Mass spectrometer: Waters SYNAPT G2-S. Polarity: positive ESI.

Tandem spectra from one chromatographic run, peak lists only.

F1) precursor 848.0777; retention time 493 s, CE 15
Product m/z	Relative
84.081	444
86.096	661
110.072	355
120.081	446
129.103	546
136.074	493
703.463	318
718.259	534
727.079	399
733.012	362
734.587	999
736.483	360
748.820	532
762.900	506
763.726	291
767.507	373
772.757	514
783.716	329
784.427	629
784.966	312
789.095	305
794.647	468
798.704	490
802.034	320
808.586	570
812.429	320
818.240	328
818.880	312
819.786	370
825.502	304
827.847	857
833.929	745
838.003	299
845.277	355
845.946	340
846.534	311

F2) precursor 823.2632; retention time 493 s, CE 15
Product m/z	Relative
51.938	440
56.894	697
56.922	320
59.052	399
60.001	550
62.969	509
66.968	315
67.947	343
70.065	324
82.115	401
84.081	396
86.097	401
87.055	318
92.882	508
120.081	323
126.047	753
129.101	384
136.075	319
148.113	357
233.818	366
349.855	860
675.942	353
744.053	412
762.849	594
765.176	634
767.229	393
768.102	457
768.540	419
777.376	619
777.528	407
785.505	340
794.782	999
795.358	618
806.175	470
813.067	641
818.002	658

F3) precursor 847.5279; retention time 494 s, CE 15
Product m/z	Relative
70.065	542
84.080	551
86.096	999
110.073	460
129.101	856
136.075	750
652.884	495
662.963	371
708.121	448
760.321	594
760.696	618
762.976	490
771.028	506
773.593	661
780.579	665
788.523	403
799.392	635
803.917	581
804.927	889
807.888	397
810.099	682
812.479	374
815.312	899
816.101	507
818.411	426
821.525	433
822.485	383
832.775	511
837.096	427
838.242	388
840.692	550
841.055	486
843.292	685
844.084	374
844.412	666
844.848	395

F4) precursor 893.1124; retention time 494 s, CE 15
Product m/z	Relative
84.080	662
86.096	478
120.081	567
129.102	877
154.032	440
212.851	448
736.755	451
748.261	779
749.238	609
762.989	480
773.949	439
795.679	506
812.619	432
816.508	505
816.933	563
824.493	450
839.444	558
848.066	450
850.269	717
853.232	516
853.828	635
856.032	557
859.057	779
859.963	654
864.096	999
869.177	507
870.130	644
873.390	483
873.561	590
877.347	440
880.456	544
884.632	506
884.733	465
887.140	547
890.346	892
890.489	461

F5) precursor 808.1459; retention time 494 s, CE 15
Product m/z	Relative
70.065	380
84.044	424
84.081	336
86.097	673
110.071	391
120.081	811
129.102	771
136.076	999
664.050	408
710.010	593
720.362	379
728.622	369
735.110	643
744.102	527
744.972	339
745.553	507
749.545	480
759.628	467
763.454	502
764.113	751
766.954	330
769.161	487
772.684	528
780.585	325
781.079	502
788.721	345
792.927	434
794.719	434
795.493	477
796.023	605
797.541	518
798.288	446
799.394	316
802.090	428
802.316	630
806.599	633

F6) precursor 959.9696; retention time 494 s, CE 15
Product m/z	Relative
120.080	289
129.101	310
567.646	319
641.608	451
756.536	306
812.965	289
840.808	345
852.435	536
856.789	304
862.611	797
863.263	926
865.109	302
877.376	914
892.274	459
892.908	432
894.377	508
898.178	403
906.060	289
907.083	352
908.765	441
908.852	378
910.033	682
919.729	384
920.579	999
930.732	334
933.531	317
933.902	379
937.318	712
939.120	409
941.161	784
948.211	387
948.317	367
949.884	316
951.311	486
952.492	297
958.163	457

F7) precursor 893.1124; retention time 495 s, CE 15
Product m/z	Relative
70.065	452
86.097	674
120.081	770
129.102	704
136.076	999
717.426	405
750.874	357
755.172	478
760.259	490
784.638	824
790.556	371
802.006	368
806.086	368
813.279	392
824.315	420
824.990	344
827.447	454
833.510	698
839.213	403
840.597	466
848.091	854
849.789	371
852.298	467
853.459	425
858.754	444
860.769	645
867.702	418
868.253	348
869.462	410
871.007	700
873.775	355
874.062	508
874.917	375
884.395	342
890.234	664
890.280	855

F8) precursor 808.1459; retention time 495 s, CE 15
Product m/z	Relative
84.081	585
87.100	302
110.071	668
120.080	767
129.102	999
136.074	601
532.092	352
670.068	286
696.357	294
700.811	422
718.030	480
727.508	427
734.997	469
738.033	307
739.980	442
750.687	319
751.141	302
754.432	275
755.983	325
764.554	693
768.806	336
770.614	333
774.939	292
775.891	299
777.568	427
781.338	296
782.722	278
786.632	364
789.420	380
791.872	277
796.312	542
799.616	283
800.318	355
804.568	477
806.131	311
806.589	685

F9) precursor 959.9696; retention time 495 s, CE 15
Product m/z	Relative
120.080	336
765.868	247
774.013	292
787.138	241
836.860	420
840.825	258
853.439	504
855.030	248
866.571	428
866.969	602
873.819	273
876.749	250
894.211	265
895.740	262
898.235	286
903.692	504
907.127	268
916.471	350
916.769	296
919.987	283
922.867	431
924.554	302
926.967	456
927.622	238
931.555	252
933.492	633
942.372	271
944.008	999
949.569	378
952.987	321
953.223	254
953.977	469
955.113	467
955.938	322
956.580	387
958.228	291

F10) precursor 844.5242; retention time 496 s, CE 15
Product m/z	Relative
51.993	870
52.064	636
62.906	477
63.918	896
67.995	631
68.039	849
68.896	470
86.096	472
89.051	806
89.070	762
101.067	557
104.100	524
120.080	474
121.040	497
121.072	709
129.102	730
134.013	730
147.946	494
155.820	564
156.166	662
188.140	597
243.931	470
640.238	931
677.913	714
761.750	556
773.023	608
778.488	612
778.617	820
795.166	682
795.490	649
800.856	999
826.146	708
826.908	523
833.432	703
839.786	495
842.061	777

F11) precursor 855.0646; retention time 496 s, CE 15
Product m/z	Relative
70.066	508
72.081	715
86.097	391
120.080	999
129.103	857
136.075	664
587.296	440
698.677	460
711.812	429
732.922	461
738.878	434
759.598	400
763.578	473
768.389	458
771.577	728
779.667	393
783.309	666
783.712	465
794.926	513
811.078	575
815.617	382
822.290	501
823.337	486
827.921	624
828.519	576
829.822	434
829.971	468
831.877	381
834.007	407
835.556	558
836.951	912
837.150	566
840.401	773
841.329	460
853.002	551
855.055	476

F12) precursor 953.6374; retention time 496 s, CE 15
Product m/z	Relative
86.096	545
120.081	745
129.102	411
225.814	478
232.150	404
698.792	605
711.377	763
729.649	597
757.241	370
802.260	396
806.444	373
808.422	402
820.747	512
860.343	547
873.477	396
885.815	433
899.820	353
905.397	999
907.520	772
919.419	452
925.490	536
927.275	792
927.487	368
928.682	511
932.168	834
944.284	573
944.610	573
946.050	360
946.837	805
950.090	788
950.580	594
950.722	373
951.358	416
952.075	961
